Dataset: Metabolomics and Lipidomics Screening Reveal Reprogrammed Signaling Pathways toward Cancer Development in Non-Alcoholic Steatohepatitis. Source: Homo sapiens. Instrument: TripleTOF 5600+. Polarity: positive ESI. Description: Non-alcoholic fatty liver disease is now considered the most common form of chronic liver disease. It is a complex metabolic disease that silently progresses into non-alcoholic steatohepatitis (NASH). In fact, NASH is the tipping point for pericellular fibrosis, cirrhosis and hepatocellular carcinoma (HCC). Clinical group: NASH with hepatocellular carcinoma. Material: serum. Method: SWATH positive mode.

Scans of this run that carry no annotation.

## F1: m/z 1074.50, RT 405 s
112.8921(23.85)
206.9901(28.83)
995.4517(29.64)
1000.3679(29.71)
1051.4135(30.44)
1051.5010(46.04)
1051.6608(30.44)
1052.5082(22.85)
1055.4836(38.13)
1056.0251(30.52)
1056.3694(22.89)
1056.5345(22.89)
1056.6724(22.90)
1058.3578(38.18)
1059.6354(30.57)
1062.5288(22.96)
1063.4688(100.00)
1063.5557(53.61)
1064.4508(46.14)
1065.0852(30.64)
1066.5099(23.00)
1066.7358(30.66)
1068.0533(23.02)
1068.6877(23.02)
1068.8633(46.04)
1070.1102(23.05)
1071.3070(30.74)
1072.4764(23.25)

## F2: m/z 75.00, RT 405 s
53.0030(14.77)
53.0389(4.27)
55.0545(2.67)
56.0477(2.69)
57.0335(3.04)
58.0692(5.36)
59.0506(100.00)
60.0481(8.15)
60.0817(2.08)
61.0337(15.82)
69.0442(19.85)
72.0821(3.44)
73.0660(2.29)

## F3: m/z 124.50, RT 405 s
55.0544(22.47)
58.0307(18.43)
58.0662(99.90)
59.0507(46.56)
59.0733(24.23)
60.0458(7.18)
63.0236(10.03)
65.0399(32.57)
67.0553(9.64)
69.0700(9.38)
70.0642(19.08)
72.0822(17.47)
73.0667(15.05)
77.0396(13.76)
79.0556(19.96)
80.0248(9.61)
81.0708(8.80)
84.0460(6.74)
84.0806(9.41)
84.9610(8.56)
91.0579(14.50)
92.0546(7.05)
93.0352(7.54)
93.0590(12.73)
103.0515(6.98)
107.0569(8.09)
107.0799(10.62)
108.0801(6.60)
109.0102(8.14)
114.0917(63.72)
117.0662(10.72)
118.0874(100.00)
119.0897(8.22)
121.0307(14.53)
121.0829(10.77)
122.0952(7.57)

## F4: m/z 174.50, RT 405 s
55.0537(38.50)
59.0489(9.55)
69.0679(16.03)
70.0632(8.22)
72.0812(9.22)
73.0644(8.54)
79.0532(12.07)
81.0698(8.04)
83.0850(30.79)
84.0814(10.80)
84.9583(12.56)
91.0533(10.80)
93.0692(8.39)
97.1002(21.53)
105.0316(10.08)
105.0687(14.15)
107.0834(9.22)
117.0678(11.04)
118.0669(13.96)
120.0801(12.16)
124.1124(34.33)
125.0941(34.94)
133.0628(10.80)
135.0447(17.97)
142.1219(100.00)
143.0706(9.84)
143.1073(35.50)
144.0761(8.11)
146.0582(10.77)
149.0229(29.88)
159.0773(12.04)
160.1317(50.49)
162.1105(46.61)
163.0365(19.43)
163.1198(9.97)
171.1120(10.52)

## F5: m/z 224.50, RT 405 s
91.0541(17.99)
93.0707(20.37)
103.0546(24.83)
115.0517(16.37)
117.0659(15.43)
118.0641(35.47)
120.0809(74.71)
128.0574(20.76)
129.0679(16.96)
130.0684(15.82)
133.0922(15.99)
143.0734(15.36)
144.0810(16.65)
145.0990(15.97)
146.0602(48.78)
147.0755(17.31)
149.0230(69.92)
158.0269(15.25)
159.0665(35.01)
161.1023(29.54)
165.0552(35.69)
177.0533(24.41)
188.0715(49.80)
189.0695(18.62)
203.1428(30.64)
205.1582(100.00)
206.1612(15.56)
207.0347(14.06)
207.1126(88.13)
208.1234(17.02)
209.1483(24.05)
211.1387(13.99)
217.1054(21.45)
219.1748(30.88)
220.1839(34.01)
222.1115(18.07)

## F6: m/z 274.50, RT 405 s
57.0688(3.06)
89.0585(17.42)
103.0390(2.23)
117.0687(2.01)
120.0801(5.64)
121.0282(4.23)
132.0766(3.16)
133.0850(25.46)
136.0659(2.19)
147.0800(2.23)
149.0228(100.00)
150.0271(10.64)
151.0261(2.11)
151.0972(2.91)
152.1059(4.55)
161.0975(3.25)
166.0862(4.95)
177.1118(14.54)
195.1243(4.20)
203.1086(2.24)
205.0859(8.98)
221.1268(2.77)
237.1595(5.22)
239.1494(5.78)
252.1430(2.03)
255.1734(6.29)
257.1757(2.19)
258.1056(2.29)
261.1282(2.92)
265.1539(4.25)
271.1929(2.83)

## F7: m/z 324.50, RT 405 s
89.0612(16.99)
98.9866(2.93)
103.0387(7.06)
131.0728(5.81)
133.0870(22.53)
134.0879(3.03)
175.1028(3.82)
177.1144(10.53)
191.0084(4.08)
197.9268(2.93)
205.0945(2.87)
221.1393(3.69)
235.1151(3.89)
239.1470(4.78)
251.1501(6.80)
261.1286(2.69)
265.1297(7.21)
275.1074(2.78)
279.1469(3.36)
283.1776(57.81)
284.1810(20.35)
285.1815(3.53)
297.1574(25.66)
298.1576(3.95)
300.2038(4.21)
301.1408(11.20)
304.1726(4.10)
305.1593(64.55)
306.1674(10.46)
307.1739(3.18)
308.1949(3.05)
311.1357(7.46)
314.1896(3.92)
319.1377(13.72)
321.1336(100.00)
322.1362(17.90)

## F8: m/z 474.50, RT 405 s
73.0451(14.15)
147.0643(20.57)
207.0302(21.18)
221.0820(27.51)
281.0508(17.42)
282.0512(12.68)
295.1019(20.72)
324.9887(11.02)
341.0187(79.83)
342.0163(43.14)
343.0206(18.55)
369.1208(18.47)
370.1255(11.35)
388.1706(11.16)
429.0866(96.44)
430.0918(31.96)
431.0833(22.52)
443.2610(12.45)
445.1210(100.00)
446.1168(37.16)
447.1161(29.71)
448.1215(12.89)
451.1588(10.80)
451.2175(34.69)
459.1761(17.91)
460.2046(14.36)
461.2764(27.20)
462.1449(12.27)
462.2677(14.03)
463.1542(18.88)
465.1916(38.35)
465.2746(13.20)
467.1906(56.15)
468.2014(11.00)
469.1913(17.69)
470.1588(11.41)

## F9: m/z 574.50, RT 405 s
221.0874(7.54)
320.1624(7.94)
369.1443(7.86)
417.2173(12.28)
420.2371(12.02)
458.2113(5.41)
505.3093(14.28)
506.3173(7.11)
507.3058(6.39)
527.2712(5.47)
543.2544(11.46)
544.2488(5.14)
551.2225(14.93)
554.2505(6.71)
555.2018(5.19)
555.2460(11.97)
555.2984(7.51)
556.2272(5.62)
556.2866(11.97)
556.3219(11.60)
557.2216(5.98)
557.2730(14.23)
558.2595(5.95)
559.2546(47.15)
560.2569(9.00)
560.3171(11.74)
561.2705(100.00)
562.2740(21.44)
562.3206(5.25)
563.2734(14.29)
564.2792(17.33)
565.2503(5.66)
569.1938(8.36)
571.2630(19.28)
572.2504(7.95)
572.3524(7.98)

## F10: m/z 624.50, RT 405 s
221.0832(24.58)
266.9941(9.66)
281.0480(21.31)
355.0693(63.38)
356.0691(23.28)
357.0645(16.42)
371.1151(9.35)
415.0442(8.64)
531.3075(16.10)
532.3226(9.69)
543.2694(12.79)
594.2492(8.76)
601.2416(15.49)
602.2571(12.94)
604.3534(17.13)
605.3735(13.43)
606.3525(24.46)
607.3572(9.31)
609.2092(8.89)
610.1779(100.00)
610.3354(10.56)
611.1855(47.88)
611.2545(42.38)
612.1866(42.48)
612.3231(18.32)
613.1844(14.66)
613.2463(8.37)
613.3217(8.39)
614.1769(13.65)
614.3395(27.83)
615.3563(18.98)
616.3577(80.96)
617.2808(8.34)
617.3722(24.17)
618.3719(19.48)
619.2200(7.90)

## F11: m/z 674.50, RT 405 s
112.8941(10.05)
341.0174(9.44)
355.0745(12.54)
429.0884(27.00)
431.0895(11.63)
527.2796(10.53)
545.3021(9.47)
569.2756(8.47)
616.3770(13.93)
643.3684(12.85)
651.2229(9.12)
653.3824(22.89)
654.3372(88.82)
655.3333(58.20)
655.4137(7.98)
656.3554(100.00)
657.3201(22.18)
657.3932(20.29)
658.3354(19.57)
658.4295(7.87)
659.3572(20.29)
660.2523(8.51)
660.4797(15.62)
661.3416(10.42)
662.3560(9.13)
662.4041(7.89)
669.3278(33.01)
670.3419(62.60)
671.1743(10.50)
671.2593(9.93)
671.3403(23.12)
672.3365(56.10)

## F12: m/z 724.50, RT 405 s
112.8955(22.25)
206.9825(22.25)
654.3080(27.88)
663.3718(23.32)
676.3643(42.50)
700.8878(33.40)
702.3196(38.21)
703.4128(52.78)
705.3016(86.38)
708.2608(29.00)
709.2651(33.59)
710.3562(24.01)
710.3825(38.43)
712.3741(24.05)
712.4343(67.33)
713.4384(24.06)
714.3622(58.15)
715.4138(21.86)
716.3307(24.11)
717.2533(24.13)
718.2180(38.62)
718.3066(100.00)
719.3476(33.84)
719.3752(26.76)
719.4292(29.13)
721.2907(36.60)

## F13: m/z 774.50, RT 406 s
112.8959(63.82)
206.9839(45.58)
283.0510(23.52)
305.1641(24.62)
495.4048(20.74)
523.4757(21.33)
551.5079(32.96)
679.3688(24.29)
750.4763(54.64)
751.3879(38.31)
751.4399(100.00)
754.4557(44.80)
755.3527(38.43)
755.4194(25.76)
756.4907(29.08)
757.3461(28.93)
758.2133(32.08)
758.2639(19.40)
759.2059(29.13)
759.3044(19.41)
761.3605(25.71)
763.6301(25.76)
763.8591(29.20)
764.2207(94.19)
764.4131(70.85)
766.4150(38.70)
766.4764(29.25)
767.4386(48.80)
768.4172(71.19)
770.2278(19.40)
770.4865(58.20)
771.2079(19.41)
771.3844(25.88)
772.2850(19.42)
772.4045(25.90)

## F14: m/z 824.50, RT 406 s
112.8968(49.07)
114.8964(25.95)
473.1608(65.91)
602.1957(56.45)
659.2224(18.58)
676.3596(18.82)
700.5215(31.91)
726.4200(26.00)
742.4018(26.28)
794.4724(20.40)
801.4136(20.48)
803.5259(20.51)
806.3893(41.42)
806.7155(20.55)
807.3077(62.15)
808.3207(20.57)
808.4291(61.69)
808.8549(27.44)
810.4713(100.00)
811.3630(27.48)
814.7415(20.65)
815.3954(27.55)
816.5242(41.35)
817.3718(41.37)
819.2945(20.87)
820.4391(27.62)
822.4644(27.83)

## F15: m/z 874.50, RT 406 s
112.8978(23.07)
579.5343(28.20)
741.1325(26.78)
762.3584(17.97)
770.5570(28.91)
773.5038(14.48)
818.3613(28.15)
820.3016(14.92)
834.3152(15.04)
850.3341(15.27)
851.4695(18.99)
852.4485(30.59)
853.1599(15.21)
853.3791(23.00)
854.4226(15.22)
854.8107(26.64)
856.3887(22.85)
856.8846(15.25)
857.2617(15.25)
857.3666(15.25)
858.3901(38.13)
859.0605(19.08)
859.2426(15.26)
860.8661(15.27)
861.5052(96.24)
862.2678(84.47)
862.5262(100.00)
863.2628(15.30)
863.5449(28.93)
864.3793(22.96)
864.7156(19.14)
865.3968(15.32)
865.5796(15.32)
866.4274(19.15)
868.2641(38.45)
870.4726(38.40)

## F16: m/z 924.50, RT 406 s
605.5435(26.17)
900.8024(50.78)
901.4256(31.76)
902.4334(25.59)
902.8508(50.88)
903.6402(48.10)
903.8058(38.16)
905.4326(63.67)
906.1841(28.74)
906.2601(54.54)
906.5703(73.63)
907.2256(50.98)
907.4224(31.86)
907.7883(31.88)
908.4276(38.57)
909.2729(35.33)
910.8970(25.54)
912.5942(25.56)
914.4167(51.17)
916.2753(38.43)
916.3994(44.85)
917.0792(25.63)
918.6023(25.66)
919.5146(100.00)
922.0104(61.28)

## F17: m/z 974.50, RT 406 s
112.8986(20.53)
654.9399(21.75)
830.3143(30.62)
934.8268(25.98)
938.1589(19.52)
951.0842(19.81)
951.4417(39.33)
952.0571(52.44)
954.4341(26.25)
956.2131(19.71)
956.4141(19.71)
958.5028(19.74)
959.1588(19.74)
959.9839(39.50)
960.4932(72.41)
961.1629(19.76)
961.4825(26.34)
964.3691(29.93)
965.6515(19.81)
966.8200(72.66)
967.1931(100.00)
967.3396(53.17)
967.5072(79.93)
967.8853(43.36)
968.1721(52.88)
969.4204(19.85)
970.0581(26.46)
970.4218(30.03)
972.5668(73.19)
974.5130(66.65)

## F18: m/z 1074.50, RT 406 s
112.8992(32.84)
206.9793(12.95)
864.3037(21.18)
898.2526(16.19)
1006.5732(34.55)
1015.4095(17.21)
1038.0120(23.21)
1041.5138(17.43)
1043.6569(34.91)
1047.1454(17.48)
1050.7034(17.65)
1051.4867(23.35)
1052.2837(23.36)
1055.0464(100.00)
1056.9937(17.57)
1057.2003(23.41)
1057.3197(23.43)
1057.6273(17.57)
1057.7086(26.56)
1058.7345(44.29)
1059.0975(17.58)
1060.0813(17.59)
1061.4105(23.46)
1062.3356(17.60)
1063.4161(70.90)
1063.4982(41.11)
1063.5912(26.64)
1063.8689(23.49)
1064.5106(73.78)
1064.9944(26.66)
1065.4908(29.39)
1068.0759(17.65)
1068.4724(47.29)
1069.2794(35.62)
1072.9532(23.60)

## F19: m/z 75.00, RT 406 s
51.0234(3.46)
53.0026(10.60)
53.0382(5.01)
55.0540(3.90)
56.0509(3.34)
58.0686(6.44)
59.0499(100.00)
60.0509(8.01)
60.0799(3.42)
61.0342(14.86)
65.0387(3.24)
67.0449(2.62)
69.0459(20.15)
70.0649(6.74)
72.0439(2.72)
72.0790(2.75)
73.0640(2.07)

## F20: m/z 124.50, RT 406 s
55.0535(11.21)
57.0704(6.82)
58.0281(9.15)
58.0646(69.38)
59.0492(20.67)
59.0711(15.43)
65.0380(18.86)
67.0554(5.91)
70.0666(7.08)
71.0496(4.82)
72.0817(17.05)
73.0635(25.56)
77.0376(5.30)
79.0514(9.67)
81.0711(10.85)
84.0804(8.31)
86.0633(5.60)
91.0540(12.10)
98.0571(5.97)
103.0582(6.12)
104.0728(9.56)
107.0861(9.99)
108.0781(6.28)
109.0706(10.40)
110.0616(5.03)
114.0927(32.71)
115.0876(8.75)
116.0776(5.17)
117.0687(8.35)
118.0868(100.00)
119.0366(6.80)
119.0894(9.96)
120.0811(5.96)
121.0265(9.62)
122.0585(5.96)
122.0961(12.05)

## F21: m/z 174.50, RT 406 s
55.0535(52.49)
67.0530(8.61)
69.0697(8.53)
70.0639(9.00)
72.0795(10.15)
83.0841(14.59)
84.9585(7.89)
91.0526(12.33)
93.0346(8.07)
93.0658(7.82)
96.0494(7.92)
97.0998(14.60)
105.0681(10.55)
106.0281(7.82)
116.0610(8.75)
117.0630(8.00)
120.0813(8.11)
121.0292(10.52)
124.1112(31.05)
125.0962(21.41)
130.0839(8.15)
133.0658(14.34)
135.0441(22.22)
142.1217(100.00)
143.0702(7.80)
143.1056(34.23)
149.0232(23.66)
151.1095(10.51)
153.0552(8.28)
156.0854(9.20)
158.0880(10.47)
160.1330(60.69)
162.1106(34.06)
163.0394(13.73)
163.1209(10.00)
170.0939(8.41)

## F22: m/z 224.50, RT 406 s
69.0705(22.57)
77.0379(23.89)
91.0538(18.48)
111.1178(27.44)
117.0610(18.15)
118.0640(28.30)
120.0800(67.82)
121.0643(17.25)
121.0939(17.26)
133.1008(18.54)
135.1160(27.64)
144.0766(18.86)
145.0980(22.07)
146.0596(31.01)
149.0220(100.00)
150.0256(19.24)
158.0324(22.12)
159.0633(29.44)
161.1053(28.64)
165.0573(29.49)
177.0555(17.30)
177.1286(20.86)
188.0710(48.61)
191.0082(17.46)
199.1701(16.24)
203.1392(17.33)
205.0970(17.19)
205.1591(87.30)
207.1105(68.70)
208.1229(18.71)
214.0919(16.24)
220.1810(31.84)
221.1323(19.18)
221.1845(18.20)
222.1115(18.90)
222.1639(15.88)

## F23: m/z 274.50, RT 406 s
57.0702(2.90)
89.0599(20.74)
120.0807(6.32)
121.0289(3.90)
121.0939(2.09)
128.0699(2.25)
131.0842(2.46)
133.0873(26.34)
136.0661(2.48)
149.0242(100.00)
150.0273(12.45)
151.0279(2.21)
152.1081(3.97)
161.0993(3.10)
162.0964(2.41)
166.0865(7.31)
175.0376(2.03)
177.1136(12.46)
195.1200(2.92)
201.0470(2.38)
205.0868(7.85)
221.1340(2.56)
229.2212(2.06)
237.1606(3.98)
239.1542(4.56)
251.1349(2.72)
255.1721(4.05)
258.1115(2.19)
270.2765(2.16)
271.1967(2.31)

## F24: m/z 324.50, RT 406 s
87.0454(3.32)
89.0599(15.67)
103.0389(5.13)
112.8973(3.27)
131.0724(5.31)
133.0860(21.68)
134.0905(3.59)
151.0979(3.09)
175.0973(4.81)
177.1133(10.60)
197.9276(3.34)
207.1259(4.11)
219.1246(4.03)
235.1221(3.84)
239.1508(7.46)
251.1530(5.43)
265.1314(6.60)
279.1466(4.20)
283.1780(49.10)
284.1815(19.71)
297.1577(25.81)
298.1566(6.05)
300.2077(4.84)
301.1423(4.24)
302.1721(3.61)
304.1802(4.17)
305.1612(67.63)
306.1676(9.65)
307.1650(3.42)
311.1386(6.53)
314.1925(3.09)
319.1408(10.14)
320.1430(5.07)
321.1336(100.00)
322.1379(21.03)
322.1850(4.08)

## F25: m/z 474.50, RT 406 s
147.0650(46.44)
207.0315(46.92)
221.0822(35.94)
281.0509(23.66)
282.0445(12.66)
295.1016(17.83)
326.9814(12.47)
341.0205(76.12)
342.0226(37.28)
343.0203(27.83)
347.1471(15.11)
369.1246(30.20)
370.1172(14.40)
429.0870(52.73)
430.0893(17.58)
431.0841(27.98)
443.1456(15.84)
443.2683(15.42)
445.1221(100.00)
446.1232(60.74)
447.1234(27.91)
451.1681(18.71)
451.2220(33.40)
453.1527(17.98)
460.2457(15.48)
461.2773(28.37)
462.1515(24.38)
462.2741(18.92)
463.1597(17.55)
464.2157(15.54)
465.1783(47.88)
466.2015(20.97)
467.1913(41.48)
468.2060(14.86)
469.1637(14.93)
471.2462(12.29)

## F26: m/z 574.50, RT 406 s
180.1108(5.88)
221.0845(5.56)
222.0847(5.81)
270.1524(5.82)
313.2774(6.04)
417.2144(10.28)
426.2443(9.04)
443.1956(8.14)
498.2498(5.44)
505.2999(24.85)
506.3152(8.00)
527.2706(5.59)
543.2565(9.05)
551.2053(8.32)
551.5059(5.72)
553.2491(9.14)
553.4124(7.58)
555.2411(9.93)
556.2983(22.24)
557.2643(15.73)
557.3292(7.64)
558.2560(6.85)
559.2551(44.17)
560.2614(22.74)
561.2670(100.00)
562.2352(5.38)
562.2726(25.47)
563.2742(16.56)
564.2722(9.18)
565.3344(9.19)
567.2262(8.46)
567.3129(5.37)
569.2229(6.96)
571.2328(20.96)
571.5178(5.39)
572.3600(9.27)

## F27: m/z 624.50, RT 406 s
221.0845(25.22)
281.0550(14.77)
295.1024(9.31)
315.1866(8.12)
355.0710(80.37)
356.0715(36.82)
357.0704(17.61)
527.2751(8.58)
531.3132(17.57)
545.2938(13.43)
598.3643(12.87)
600.3385(9.06)
601.2458(17.41)
602.2601(13.76)
603.2454(9.15)
603.2885(10.39)
604.3714(17.00)
605.3631(11.66)
606.3440(17.11)
608.3399(13.75)
610.1824(85.94)
610.3201(13.81)
611.1843(55.96)
611.2803(45.34)
612.1869(44.31)
612.3123(25.10)
613.1814(20.13)
613.2366(22.23)
614.1804(14.72)
614.3618(34.81)
615.3612(17.75)
616.3656(100.00)
617.2874(19.45)
617.3730(34.99)
618.3601(20.64)
619.3785(10.12)

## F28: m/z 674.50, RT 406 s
191.0072(8.37)
281.0618(8.07)
341.0138(10.07)
355.0678(13.17)
429.0818(21.96)
616.3550(13.45)
631.4060(12.10)
638.3427(23.74)
652.3172(15.44)
653.3502(31.01)
654.3393(100.00)
655.1591(9.32)
655.3314(24.88)
656.3510(81.25)
657.3156(27.20)
657.3697(17.09)
658.3105(22.58)
658.3606(24.95)
658.4094(17.90)
659.2885(13.90)
660.3025(29.57)
661.2863(10.83)
662.3530(18.63)
667.3688(24.30)
669.3359(21.97)
670.3130(86.77)
671.1718(11.79)
671.3436(18.01)
672.3342(74.85)
672.4490(9.36)

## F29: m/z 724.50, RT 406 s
112.8947(59.18)
206.9815(52.78)
389.1336(52.34)
549.2542(88.09)
561.1801(53.71)
617.2781(49.80)
618.2567(56.10)
701.3989(83.20)
703.2976(46.85)
705.3469(39.94)
706.4168(93.90)
707.5653(100.00)
708.4327(40.01)
710.4089(46.92)
711.1649(40.11)
712.3567(60.21)
713.3712(46.85)
714.3408(53.56)
716.3433(47.05)
717.3228(60.89)
717.4112(37.01)
719.3791(84.77)
720.3867(77.93)
720.4487(40.36)
722.2341(40.75)
722.3408(87.55)

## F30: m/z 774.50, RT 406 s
282.0560(22.53)
326.9806(18.87)
649.1909(28.71)
742.4625(20.31)
750.4617(22.61)
750.6428(20.42)
751.4257(45.31)
751.4716(24.67)
753.4195(40.92)
758.2303(55.96)
759.2512(51.76)
759.3814(41.09)
760.2595(20.65)
761.2309(35.16)
761.3343(24.68)
761.5428(53.47)
763.3326(41.19)
764.2251(58.11)
765.3629(28.88)
765.4623(100.00)
766.4146(56.15)
766.6908(33.03)
767.4406(54.20)
768.4259(22.88)
769.3845(37.43)
769.4939(45.80)
770.2700(20.69)
771.3051(20.70)
772.3982(37.60)

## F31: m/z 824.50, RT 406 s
206.9834(37.30)
355.0724(64.02)
550.1415(25.37)
553.5253(25.45)
578.5176(32.52)
579.5319(39.08)
585.1635(32.71)
602.2039(43.24)
617.2669(26.87)
686.4484(35.44)
768.1605(29.99)
786.3680(30.33)
801.3482(46.31)
805.6039(38.38)
806.4338(38.41)
806.5502(53.79)
806.9513(30.74)
807.2642(34.87)
808.3018(100.00)
809.4337(84.67)
811.3862(30.82)
812.3761(30.85)
819.7750(77.44)
820.6971(31.00)
821.4061(81.88)
821.7048(62.05)
822.7599(93.08)

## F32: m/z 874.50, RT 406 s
112.8957(26.49)
206.9810(30.05)
530.7376(19.49)
577.5261(18.74)
646.4612(33.28)
660.4366(18.41)
686.4149(22.25)
688.4442(20.46)
718.3859(27.86)
819.9246(22.33)
850.8094(45.48)
851.1637(18.96)
852.1198(34.13)
852.4414(22.95)
853.4474(26.76)
854.2101(21.02)
857.3881(28.76)
860.5005(38.11)
861.5191(100.00)
862.2444(61.62)
862.2888(47.97)
862.5223(55.81)
863.2606(73.10)
863.3780(19.09)
863.5190(19.09)
864.0854(26.73)
864.2371(19.10)
864.4655(19.10)
867.3994(30.62)
867.5949(19.14)
867.8466(28.93)
868.2448(30.81)
869.3762(19.15)

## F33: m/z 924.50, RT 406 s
355.0670(25.70)
739.1722(29.66)
798.3253(30.82)
878.2471(32.33)
892.4666(57.04)
905.5276(98.52)
906.2592(69.89)
906.3752(41.06)
906.9833(24.64)
907.2555(24.64)
907.5150(32.86)
908.1041(24.66)
908.4432(78.41)
910.2824(32.91)
912.3500(24.72)
912.4823(32.96)
912.7724(32.96)
914.3730(24.75)
914.6464(24.75)
914.8429(24.75)
915.4111(41.27)
918.4173(24.80)
919.3676(24.81)
919.4276(24.81)
920.5284(41.38)
920.6013(24.83)
922.0037(100.00)
922.9894(33.15)

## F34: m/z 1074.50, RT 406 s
112.8987(29.13)
206.9846(61.87)
864.3119(30.13)
882.3071(30.44)
993.2062(43.07)
1034.9010(43.97)
1051.1056(33.23)
1053.2769(66.55)
1053.7535(77.64)
1056.5132(44.43)
1056.9926(33.33)
1057.2885(100.00)
1057.4825(94.87)
1060.3745(89.01)
1063.4645(33.42)
1064.4805(33.45)
1065.4540(89.21)
1066.1351(44.63)
1066.4303(78.12)
1068.1697(33.50)
1068.2838(61.57)
1068.4850(50.68)
1070.5156(33.54)
1070.5881(50.73)
1071.3315(33.54)
1072.4294(33.57)
1072.7208(44.78)

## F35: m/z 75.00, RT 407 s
53.0036(14.34)
55.0537(5.43)
56.0511(3.79)
57.0604(4.21)
58.0655(4.71)
58.8713(9.69)
59.0536(100.00)
60.0434(3.59)
60.0558(2.20)
60.0804(4.79)
60.9896(3.49)
61.0279(2.64)
61.0395(12.31)
68.0470(2.79)
69.0446(28.59)
70.0641(3.29)
72.0815(5.24)

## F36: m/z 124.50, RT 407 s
55.0543(13.87)
56.0475(4.94)
58.0281(10.52)
58.0644(90.58)
59.0484(27.91)
59.0725(23.68)
61.0280(4.00)
65.0377(27.05)
67.0538(9.29)
69.0685(5.49)
70.0641(15.04)
71.0499(4.01)
72.0824(9.71)
73.0630(29.03)
77.0372(15.32)
78.0339(5.51)
79.0526(11.40)
81.0668(6.92)
84.0808(12.07)
85.0844(4.06)
91.0535(19.45)
94.0538(7.76)
100.0745(8.07)
104.1042(5.19)
107.0542(5.26)
109.0088(10.71)
114.0575(6.36)
114.0890(26.73)
115.0475(5.46)
116.0722(5.48)
117.0588(6.38)
118.0844(100.00)
119.0880(12.40)
121.0284(10.91)
121.0914(9.68)
122.0978(4.06)

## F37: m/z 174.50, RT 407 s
55.0535(54.83)
59.0485(13.62)
65.0381(12.40)
67.0530(11.16)
69.0695(13.87)
70.0632(15.82)
72.0795(16.64)
77.0373(18.88)
79.0524(15.86)
81.0675(15.15)
83.0845(26.42)
84.0819(12.52)
84.9584(13.90)
91.0520(20.94)
93.0651(11.47)
97.0986(22.03)
105.0682(13.99)
107.0488(14.11)
107.0845(9.30)
115.0522(16.14)
118.0668(12.59)
118.0826(9.47)
124.1117(42.53)
125.0928(26.12)
130.0683(11.18)
135.0434(25.29)
142.1211(100.00)
143.1041(37.79)
144.0845(9.70)
149.0226(23.36)
153.0573(17.94)
160.1318(49.41)
162.1103(42.29)
163.0384(18.14)
170.0961(12.06)
171.1039(15.14)

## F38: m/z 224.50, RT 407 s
69.0707(18.05)
85.0305(13.72)
91.0524(15.46)
93.0706(21.88)
111.1155(14.03)
115.0591(19.80)
118.0656(28.19)
119.0844(15.19)
120.0832(45.76)
121.1015(14.99)
129.0692(22.84)
129.1295(13.98)
140.9982(15.79)
145.1014(14.80)
146.0605(37.20)
147.0732(17.00)
149.0240(82.79)
158.0297(14.26)
159.0652(27.39)
159.0895(15.12)
165.0549(26.22)
177.0557(14.24)
177.1261(23.33)
185.0831(22.10)
188.0701(77.23)
193.1406(17.04)
205.1591(100.00)
207.1137(64.61)
207.1712(15.94)
208.1201(14.95)
209.1604(14.98)
211.1367(19.76)
217.1072(14.80)
219.1741(38.39)
220.1820(39.42)
222.1146(19.84)

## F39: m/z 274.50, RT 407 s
89.0602(17.10)
104.1087(2.06)
120.0816(4.40)
121.0286(3.65)
124.0758(2.70)
128.0680(2.69)
133.0873(18.24)
136.0627(3.35)
137.0551(2.78)
149.0239(100.00)
150.0276(12.67)
152.1076(3.32)
161.0996(3.82)
166.0897(4.17)
175.1110(2.02)
177.1142(9.37)
195.1217(3.07)
205.0870(7.01)
206.9816(2.06)
221.1341(2.07)
223.1403(2.26)
237.1624(2.97)
239.1513(3.53)
255.1724(4.38)
261.1331(2.25)
265.1570(2.62)

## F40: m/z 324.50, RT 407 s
59.0569(6.62)
87.0441(10.50)
89.0603(34.42)
103.0406(15.34)
112.8955(5.74)
131.0697(12.89)
133.0869(34.67)
147.0649(5.67)
175.0991(7.71)
177.1146(18.65)
191.0090(5.88)
197.9277(7.79)
207.1200(9.00)
239.1458(11.44)
240.1451(5.94)
251.1480(8.56)
265.1317(11.08)
283.1745(59.03)
284.1829(22.03)
295.2058(7.17)
297.1566(43.95)
298.1577(5.91)
301.1454(6.39)
305.1161(8.33)
305.1589(74.95)
306.1542(10.06)
307.1610(6.94)
311.1326(8.04)
314.1848(7.06)
315.1387(8.81)
317.1191(8.81)
319.1413(13.68)
320.1450(8.27)
321.1308(100.00)
322.1374(14.89)
322.1877(10.97)
